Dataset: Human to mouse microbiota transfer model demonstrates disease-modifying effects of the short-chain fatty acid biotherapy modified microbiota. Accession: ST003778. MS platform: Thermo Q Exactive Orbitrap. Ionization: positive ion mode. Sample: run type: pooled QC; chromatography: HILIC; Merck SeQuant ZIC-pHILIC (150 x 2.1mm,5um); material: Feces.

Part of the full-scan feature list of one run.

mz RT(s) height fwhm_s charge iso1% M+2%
113.0712 495 7.2e6 12 - - -
176.0923 496 6.5e6 14 - - -
178.0902 497 6.9e7 15 1 7 5
158.0817 497 1.8e7 57 - - -
133.0975 497 1.5e7 12 1 6 -
252.1096 497 8.3e6 14 - - -
254.1028 498 1.3e7 51 - - -
128.0821 499 7.5e6 12 - - -
219.0871 501 1.0e7 16 - - -
218.1029 502 1.3e7 32 1 10 -
283.1414 507 8.7e6 36 - - -
260.1611 509 8.3e6 57 - - -
270.0972 511 1.2e7 27 - - -
336.1563 511 7.0e6 19 - - -
192.0886 512 1.3e7 17 - - -
256.0824 512 7.1e6 29 - - -
234.0991 514 2.2e7 17 1 11 -
238.0717 514 1.4e7 15 1 14 -
194.0818 514 6.3e6 39 - - -
116.0709 515 7.0e7 14 1 5 -
375.1927 516 1.0e7 18 1 24 -
190.0505 517 1.3e7 15 - - -
264.1344 517 7.8e6 20 - - -
328.1381 517 6.9e6 25 1 18 -
250.1189 517 5.9e6 18 - - -
248.1137 518 1.5e7 33 1 12 -
319.1294 518 1.2e7 29 1 24 -
134.0815 519 1.1e7 15 1 8 -
214.1194 522 6.2e6 21 - - -
220.1186 522 2.3e7 39 1 10 -
242.1142 522 1.1e7 81 - - -
204.1237 522 8.5e6 47 - - -
158.0926 522 6.5e6 13 - - -
98.0602 522 6.2e6 14 - - -
160.1337 523 3.3e7 18 1 9 -
230.1217 524 7.1e6 20 1 9 -
238.1079 524 6.2e6 31 1 13 -
286.1412 525 1.1e7 56 1 15 -
256.1183 525 9.4e6 68 - - -
200.0925 526 2.2e7 24 1 11 -
229.1189 527 6.8e7 20 - - -
172.0973 528 1.7e7 27 1 12 -
450.1609 529 8.1e6 17 1 21 -
236.0923 530 7.0e6 37 - - -
222.1165 531 4.2e7 15 1 11 -
126.0552 531 8.9e6 100 - - -
349.1611 533 7.0e6 50 - - -
257.1135 534 1.4e7 17 - - -
285.1568 534 1.2e7 57 1 12 13
190.1080 537 1.1e7 21 1 8 -
256.1300 538 7.5e6 31 - - -
227.1396 539 6.8e6 23 - - -
300.1205 540 7.3e6 21 1 17 -
196.0976 541 1.1e7 36 - - -
384.1772 541 7.8e6 26 1 24 -
130.1594 541 6.5e6 39 - - -
269.1250 542 1.1e7 15 - - -
230.0486 543 9.4e6 18 - - -
230.1498 543 7.6e6 16 1 10 -
308.1974 544 7.3e6 27 1 18 -
258.1454 548 1.1e7 16 - - -
246.0876 548 7.5e6 16 1 14 -
264.0983 549 3.4e7 18 1 14 -
236.0783 549 7.0e6 18 - - -
180.1025 551 1.2e8 16 1 12 -
171.0769 553 3.6e7 25 1 8 -
188.0924 556 1.7e7 33 - - -
269.1131 556 1.0e7 30 - - -
231.0849 556 8.9e6 25 - - -
237.0853 556 8.5e6 23 - - -
238.1191 557 1.8e7 18 1 12 -
136.0621 557 1.7e7 15 1 11 -
214.1081 557 1.2e7 32 - - -
150.1129 557 6.8e6 17 - - -
373.2337 557 6.1e6 65 1 22 -
326.1232 557 5.9e6 47 - - -
215.1032 559 1.5e8 25 1 10 1
271.1291 559 1.0e7 24 - - -
253.0936 559 9.8e6 15 - - -
137.0461 560 1.0e8 14 1 6 -
268.1182 560 1.3e7 35 - - -
450.1609 560 8.1e6 22 - - -
616.1877 560 7.1e6 72 1 30 -
197.0928 560 6.9e6 31 - - -
156.0659 560 6.5e6 44 - - -
208.0645 561 8.1e6 38 1 12 -
240.0983 562 1.4e7 20 - - -
176.0923 562 8.5e6 31 - - -
294.1554 563 1.7e7 30 - - -
273.1450 565 2.2e7 23 - - -
278.0891 566 8.2e6 15 - - -
187.0720 566 7.2e6 14 - - -
146.0815 569 1.6e7 15 - - -
325.1517 569 1.1e7 26 - - -
241.1552 569 8.3e6 18 1 14 -
216.1349 570 8.0e6 17 1 10 -
258.1090 571 2.7e7 19 - - -
166.0729 572 2.5e7 15 1 7 -
146.1179 572 1.4e7 20 1 8 -
229.1552 573 6.8e7 16 1 13 1
114.0664 574 7.6e6 15 - - -
213.1239 574 5.8e6 16 - - -
281.1501 575 1.0e7 15 1 14 -
141.0662 579 5.4e7 29 1 7 -
144.1023 579 1.8e7 15 1 8 -
206.1029 580 3.2e7 20 1 9 -
294.1813 580 7.0e6 17 1 18 -
256.0821 581 2.5e7 21 1 14 -
258.1338 581 7.7e6 19 - - -
144.0659 581 6.3e6 76 - - -
247.1085 581 6.0e6 16 - - -
200.1036 583 1.3e7 32 1 9 -
271.1408 588 1.0e8 36 1 11 -
174.0766 588 2.0e7 34 1 12 -
174.1130 588 1.2e7 17 1 10 -
190.1079 589 1.4e7 48 1 8 -
260.0670 589 7.0e6 15 1 14 -
143.0819 589 6.7e6 17 - - -
217.1188 593 9.8e6 25 - - -
286.1284 593 8.3e6 19 - - -
166.0867 594 2.5e8 15 1 10 -
120.0810 594 6.9e7 15 1 9 -
158.0927 594 6.9e6 24 - - -
176.1140 595 1.7e7 15 - - -
186.0879 596 1.8e7 20 - - -
242.1028 596 1.5e7 70 - - -
287.1239 596 9.2e6 60 - - -
233.1501 597 1.2e7 14 1 16 -
369.1656 597 1.0e7 15 1 24 -
237.1239 600 1.6e7 15 1 15 -
255.1344 600 4.3e7 17 1 15 -
267.1344 601 4.5e7 12 1 15 2
226.0386 601 8.1e6 15 - - -
209.0121 602 6.6e6 14 - - -
259.1292 608 2.7e7 19 1 11 -
184.0974 608 7.8e6 15 1 12 -
296.1344 609 1.0e7 63 - - -
334.0926 609 9.0e6 15 - - -
137.0461 610 9.6e7 14 1 6 -
226.1079 611 1.2e7 46 - - -
112.0507 614 9.6e7 11 1 5 -
284.1365 614 7.1e6 14 - - -
228.0982 615 4.6e7 15 1 10 -
455.1892 616 1.6e7 13 1 25 -
198.0879 617 1.7e7 24 1 7 -
275.1970 617 1.2e7 17 - - -
230.1140 618 2.1e7 74 - - -
196.0975 618 1.1e7 18 - - -
296.1499 618 6.6e6 18 - - -
174.0224 620 4.4e7 13 1 7 5
244.1183 620 1.1e7 21 - - -
255.1456 622 9.2e6 14 - - -
299.1239 624 1.2e7 20 1 15 -
272.1130 625 1.6e7 70 1 11 -
144.1022 625 1.2e7 21 - - -
160.0741 626 2.0e7 12 2 17 -
140.0709 627 3.8e7 15 1 8 -
319.1395 628 9.9e6 13 - - -
196.0612 628 6.1e6 18 - - -
86.0965 630 9.4e6 7 - - -
467.2512 630 7.0e6 14 1 30 -
285.1081 630 6.4e6 20 1 14 -
132.1022 630 2.2e8 15 1 7 1
280.1398 630 1.6e7 24 - - -
398.2043 630 6.6e6 16 - - -
315.1668 631 5.5e7 15 1 14 4
139.1194 632 2.1e7 15 - - -
366.1662 632 1.4e7 15 1 20 -
130.0501 632 5.8e6 32 - - -
204.0871 633 7.4e8 29 1 9 1
186.0766 633 1.0e8 24 1 9 1
254.1140 633 5.5e7 18 1 14 -
335.1816 633 5.1e7 15 1 17 3
342.1394 633 1.8e7 18 - - -
429.1484 633 1.0e7 25 1 19 -
228.0508 633 9.7e6 16 - - -
162.1129 633 6.0e6 24 - - -
210.0877 634 8.4e6 25 1 11 -
342.1984 634 7.1e6 15 - - -
192.1388 635 8.1e6 50 1 20 -
226.0691 636 6.8e7 31 1 10 -
168.0660 636 1.8e7 18 1 10 -
262.1290 636 1.2e7 51 - - -
194.0854 636 7.6e6 12 - - -
141.0662 637 1.8e8 15 1 7 -
123.0555 637 3.2e7 15 - - -
234.0988 637 1.5e7 28 1 10 -
189.0875 640 6.5e6 29 - - -
343.1621 643 1.7e7 17 1 12 -
261.0959 644 6.2e6 52 - - -
159.0768 645 1.0e7 24 - - -
144.0659 645 7.9e6 19 - - -
182.0817 646 6.6e7 12 1 9 -
162.0554 648 1.4e8 14 1 9 -
437.0964 648 8.9e6 10 1 19 -
290.1240 648 8.8e6 39 1 14 -
208.0610 649 6.9e8 14 1 11 1
230.0429 649 4.7e7 14 1 10 -
190.0504 649 3.4e7 14 1 10 -
216.0873 649 1.2e7 29 - - -
453.2353 650 7.9e6 13 1 25 -
137.0461 651 8.6e7 15 1 6 -
269.0885 651 6.6e7 15 1 11 2
130.0866 651 4.9e7 15 1 7 -
360.1652 651 6.8e6 24 1 23 -
291.0706 652 8.4e6 15 - - -
274.1404 653 2.4e7 22 1 12 -
268.1047 654 2.3e7 17 - - -
339.1550 654 9.8e6 26 - - -
217.1186 654 6.2e6 24 - - -
152.0571 655 3.0e7 15 - - -
218.1028 656 1.3e7 44 - - -
196.1087 656 6.2e6 15 - - -
307.1407 657 3.7e7 16 1 12 -
301.1515 658 2.5e7 34 1 12 -
182.0930 658 1.2e7 15 1 10 -
399.1760 658 7.0e6 21 1 36 -
288.1081 660 1.6e7 33 1 14 -
198.0768 660 1.5e7 54 1 11 -
258.1090 660 1.1e7 24 1 10 -
132.1022 661 8.1e7 15 - - -
139.1194 661 1.3e7 15 - - -
303.1552 667 1.3e7 17 1 13 -
161.0925 668 4.2e7 17 1 7 -
139.0506 668 2.3e7 19 1 7 -
236.0924 668 6.5e6 19 1 17 -
173.0927 669 1.2e7 16 1 8 -
184.0722 669 8.0e6 26 - - -
311.1219 670 2.1e7 20 1 16 -
289.1399 670 1.4e8 18 1 14 2
118.0865 671 1.7e8 20 1 6 -
204.0332 671 6.8e6 18 1 11 -
224.0785 672 2.6e7 17 1 4 -
144.1023 674 5.9e6 19 - - -
184.0646 675 1.1e8 14 1 6 5
154.0503 675 1.9e7 16 - - -
219.1346 675 1.8e7 15 - - -
160.0609 675 1.3e7 21 1 7 -
128.0709 675 7.4e6 32 - - -
260.1132 679 8.9e6 28 - - -
150.0588 681 9.0e7 15 1 6 -
170.0817 682 3.3e7 16 1 10 -
133.0321 682 1.5e7 15 1 6 4
216.0985 682 6.1e6 32 - - -
156.0726 683 6.2e6 14 - - -
174.1130 685 2.6e7 15 - - -
157.0613 686 5.0e7 15 1 6 -
302.1357 686 1.7e7 32 - - -
236.1499 687 1.2e7 16 1 16 -
327.1674 689 1.8e7 38 1 15 -
283.1290 689 6.2e6 23 - - -
180.0774 691 6.4e6 15 1 8 -
111.0443 691 6.2e6 22 - - -
188.0924 692 2.6e7 35 - - -
187.1084 693 1.8e7 23 1 11 -
174.0767 693 7.8e6 18 - - -
345.1778 694 1.9e7 18 1 18 -
218.1289 695 1.0e7 17 - - -
290.1240 695 9.3e6 26 1 10 -
186.1131 696 1.3e7 18 1 10 -
261.1450 696 8.9e6 42 1 13 -
206.1028 696 7.8e6 47 1 6 -
188.0713 696 7.6e6 17 - - -
258.1818 697 3.7e7 15 1 14 -
205.0980 697 1.8e7 17 - - -
204.1349 698 1.5e7 18 - - -
189.0763 698 6.8e6 23 - - -
222.0979 699 1.0e7 20 - - -
189.1240 700 1.9e8 15 1 8 1
204.0874 700 1.9e7 20 - - -
130.0502 700 1.1e7 16 1 6 -
162.1130 701 3.7e7 15 1 8 -
198.0769 701 2.0e7 16 1 9 -
229.0690 701 6.6e6 20 - - -
310.1506 701 6.3e6 29 - - -
148.0972 701 6.0e6 29 - - -
224.1135 702 8.5e6 47 - - -
200.1039 703 1.4e7 26 - - -
184.0611 704 5.2e7 39 - - -
259.1408 706 7.0e6 16 1 8 -
264.1089 707 6.1e6 42 - - -
260.1248 709 8.6e6 38 - - -
276.1561 710 3.5e7 17 1 12 3
341.2075 710 9.0e6 16 1 20 -
184.0721 711 6.3e6 26 - - -
244.0933 712 1.8e7 16 1 10 -
160.0973 712 1.4e7 18 - - -
112.0507 712 8.6e6 16 - - -
331.1623 712 8.1e6 24 1 19 -
281.1503 715 1.2e7 16 1 17 -
288.2037 718 6.7e6 31 1 15 -
216.0874 719 1.6e7 17 - - -
232.1186 719 6.9e6 31 - - -
198.0880 719 6.7e6 18 - - -
230.1031 720 1.0e7 18 1 10 -
211.0720 723 6.9e6 19 - - -
242.1030 724 1.6e7 18 - - -
104.0708 724 9.3e6 15 - - -
175.1084 724 8.6e6 15 1 11 -
303.1192 728 1.6e7 23 1 13 -
278.1241 729 1.3e7 31 1 15 -
172.1086 729 9.4e6 15 1 9 -
330.1545 729 7.8e6 47 - - -
342.1398 729 6.9e6 41 - - -
239.1397 730 1.6e7 17 1 14 -
318.1304 730 1.2e7 32 1 16 -
406.1020 731 1.1e7 62 - - -
130.0866 734 6.2e7 15 - - -
246.1090 734 7.7e6 25 - - -
335.1609 735 1.2e7 15 1 21 -
296.0995 737 2.4e7 23 1 14 -
200.0925 737 8.0e6 16 - - -
275.1240 738 7.5e6 74 - - -
289.1527 738 6.6e6 20 1 14 -
241.1299 738 6.2e6 16 1 12 -
118.0865 741 8.9e7 16 1 5 -
124.1004 742 1.1e7 16 - - -
409.1821 742 5.8e6 15 1 15 -
256.0936 743 6.1e6 18 - - -
202.0717 744 9.2e6 17 1 8 -
162.0766 744 6.1e6 31 - - -
274.0927 745 7.9e7 47 1 12 2
189.1240 745 3.2e7 15 - - -
218.1141 745 2.5e7 18 1 8 -
314.0852 745 1.6e7 46 1 12 -
232.1296 746 1.0e7 17 - - -
152.0571 748 7.4e6 16 - - -
240.1234 749 6.9e6 15 - - -
258.0975 750 6.1e6 29 - - -
230.1139 751 9.2e7 18 1 10 -
190.1080 751 3.3e7 32 - - -
182.0930 751 2.3e7 22 1 11 -
146.1179 751 2.2e7 15 1 8 -
202.0829 751 1.4e7 18 1 8 -
258.1339 751 6.6e6 17 - - -
270.0974 753 1.2e7 46 - - -
407.1663 753 8.3e6 15 1 19 -
294.1190 753 8.2e6 24 - - -
116.0565 756 1.1e7 8 - - -
116.0635 756 6.5e6 19 - - -
361.1722 759 4.4e7 28 - - -
122.0846 759 3.5e7 15 - - -
273.1448 759 9.0e6 20 1 10 -
231.1343 759 8.6e6 12 1 6 -
302.1358 759 5.9e6 35 1 17 -
284.0997 759 5.7e6 16 - - -
116.0708 760 1.2e9 15 1 6 -
229.1551 760 3.6e7 15 1 11 -
254.1028 760 2.1e7 44 1 13 -
332.0759 760 1.3e7 15 1 15 -
170.0928 761 2.2e7 17 1 9 -
196.0974 761 9.5e6 15 - - -
286.1279 763 1.1e7 20 - - -
116.0794 763 8.3e6 17 - - -
178.1078 763 8.3e6 15 - - -
362.1756 763 7.9e6 28 1 22 -
156.0771 763 7.0e6 17 - - -
116.0641 764 7.3e6 5 - - -
288.2036 766 9.7e6 21 1 15 -
190.1443 767 2.0e7 14 1 10 -
124.0395 767 2.0e7 16 - - -
158.0928 767 1.5e7 15 1 8 -
220.1185 767 1.4e7 32 - - -
256.0820 768 1.0e8 15 1 12 2
198.0879 768 6.7e6 25 - - -
180.0871 768 5.9e6 16 - - -
174.0766 769 2.4e7 27 - - -
272.1130 769 1.9e7 17 1 11 -
164.0922 773 2.9e7 17 1 8 -
264.1083 773 1.7e7 31 1 12 -
199.0833 773 1.0e7 20 - - -
192.0872 773 6.7e6 28 - - -
160.1198 776 9.4e6 10 - - -
260.1973 776 7.6e6 18 1 15 -
328.1147 777 1.0e7 16 - - -
160.1336 778 1.1e9 13 1 9 -
162.1128 779 8.1e7 13 1 7 -
305.1347 779 2.0e7 45 - - -
206.1028 779 7.8e6 37 - - -
146.1179 780 2.6e8 12 1 8 -
290.1363 780 9.6e6 39 - - -
364.1990 780 8.7e6 16 1 18 -
160.1070 780 6.5e6 3 - - -
205.0825 781 1.2e7 50 1 8 12
183.0851 781 1.0e7 16 1 8 -
134.0815 782 2.1e7 15 1 6 -
182.0818 783 8.5e7 17 - - -
146.0816 783 2.3e7 17 - - -
165.0551 783 1.1e7 18 - - -
284.1248 783 9.3e6 23 - - -
323.0644 783 7.4e6 15 1 16 -
136.0761 784 8.1e6 18 - - -
282.1196 784 6.0e6 24 - - -
247.1293 785 6.7e6 51 - - -
281.1503 786 6.8e6 15 1 24 -
220.0822 786 6.5e6 15 - - -
276.1196 787 4.1e7 25 1 14 -
308.1347 787 7.4e6 32 - - -
166.0537 792 1.6e7 19 1 6 7
314.1096 792 8.3e6 20 1 13 -
